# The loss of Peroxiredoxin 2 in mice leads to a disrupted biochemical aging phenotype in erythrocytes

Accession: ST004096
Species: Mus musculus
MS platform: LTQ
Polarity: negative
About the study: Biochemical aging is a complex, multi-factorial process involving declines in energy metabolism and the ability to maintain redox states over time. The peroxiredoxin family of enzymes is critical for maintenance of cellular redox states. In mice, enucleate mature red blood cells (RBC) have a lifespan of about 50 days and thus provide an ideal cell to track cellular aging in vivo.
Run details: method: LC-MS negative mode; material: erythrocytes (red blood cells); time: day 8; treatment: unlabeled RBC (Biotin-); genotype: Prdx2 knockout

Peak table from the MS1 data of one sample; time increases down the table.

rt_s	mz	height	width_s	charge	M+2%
248	436.6	1.5e3	3	-	-
248	338.7	1.4e3	5	-	-
248	507.0	1.2e3	2	1	-
248	476.0	1.2e3	3	-	-
249	333.7	3.4e3	12	-	-
249	355.3	1.3e3	4	-	-
249	461.9	1.3e3	2	-	-
249	314.8	3.8e3	3	1	-
249	429.6	1.3e3	3	-	-
249	427.6	1.0e3	6	-	-
249	594.2	9.3e2	3	-	-
250	395.7	1.5e3	4	-	-
250	300.5	1.3e3	3	-	-
250	419.6	1.2e3	4	-	-
250	528.2	1.2e3	3	-	-
250	500.5	9.5e2	5	-	-
250	162.1	4.1e3	6	-	-
250	314.3	2.7e3	8	-	-
250	418.7	2.2e3	7	-	-
250	326.3	1.5e3	9	-	-
250	407.7	1.4e3	3	-	-
250	448.6	1.1e3	6	-	-
250	463.0	1.0e3	5	-	-
250	540.2	1.0e3	8	-	-
250	393.1	9.4e2	5	-	-
251	443.6	1.2e3	4	-	-
251	584.4	1.0e3	2	-	-
251	525.0	9.3e2	6	-	-
251	313.2	5.4e3	5	-	-
251	250.2	2.0e3	5	-	-
251	372.8	1.8e3	4	-	-
251	564.5	1.7e3	6	1	-
251	224.2	1.5e3	3	-	-
251	265.1	1.5e3	5	-	-
251	515.6	1.2e3	3	-	-
251	546.5	1.1e3	4	-	-
251	492.9	9.8e2	4	-	-
252	350.6	1.7e3	5	-	-
252	523.9	1.6e3	11	-	-
252	246.9	1.5e3	9	-	-
252	142.2	1.4e3	4	-	-
252	251.8	1.3e3	9	-	-
252	364.3	1.3e3	3	-	-
252	450.8	1.3e3	4	-	-
252	631.0	1.1e3	3	-	-
252	629.3	1.1e3	2	-	-
252	296.5	1.5e3	2	-	-
252	226.1	1.5e3	7	-	-
252	481.3	1.0e3	5	-	-
252	437.0	1.5e3	2	-	-
252	373.3	1.5e3	4	-	-
252	344.3	1.4e3	4	-	-
252	409.7	1.4e3	5	-	-
252	552.6	1.3e3	4	-	-
252	387.2	1.3e3	3	-	-
252	538.8	1.2e3	3	-	-
252	673.2	1.1e3	3	-	-
252	374.5	1.0e3	3	-	-
252	532.2	9.9e2	5	-	-
253	462.4	2.0e3	1	-	-
253	272.7	1.8e3	4	-	-
253	309.1	1.8e3	3	-	-
253	416.8	1.6e3	11	-	-
253	460.6	1.2e3	9	-	-
253	452.0	1.0e3	3	-	-
253	369.2	9.9e2	10	-	-
253	418.2	3.0e3	5	-	-
253	392.6	1.6e3	5	-	-
253	350.4	1.6e3	5	-	-
253	385.3	1.2e3	3	-	-
253	322.6	1.2e3	2	-	-
253	300.9	1.1e3	4	-	-
253	534.1	1.1e3	6	-	-
253	406.3	1.1e3	5	-	-
253	437.8	9.3e2	5	-	-
254	237.1	1.8e3	7	-	-
254	267.2	1.6e3	5	-	-
254	428.8	1.2e3	8	-	-
254	339.2	1.2e3	2	-	-
254	653.4	1.1e3	3	-	-
254	454.5	1.0e3	7	-	-
254	564.0	9.5e2	5	-	-
254	346.1	9.3e2	4	-	-
254	502.2	3.6e3	5	1	30
254	328.7	1.9e3	4	-	-
254	561.5	1.8e3	3	-	-
254	391.1	9.8e2	3	-	-
254	415.7	9.5e2	5	-	-
255	371.3	1.5e3	2	-	-
255	345.3	1.3e3	1	-	-
255	402.1	1.0e3	5	-	-
255	365.6	1.0e3	3	-	-
255	397.6	9.6e2	4	-	-
255	242.6	2.9e3	5	-	-
255	223.1	1.9e3	6	-	-
255	673.6	1.2e3	4	-	-
255	325.3	1.2e3	4	-	-
255	414.6	1.1e3	3	-	-
255	341.0	1.1e3	6	-	-
255	335.6	1.0e3	13	-	-
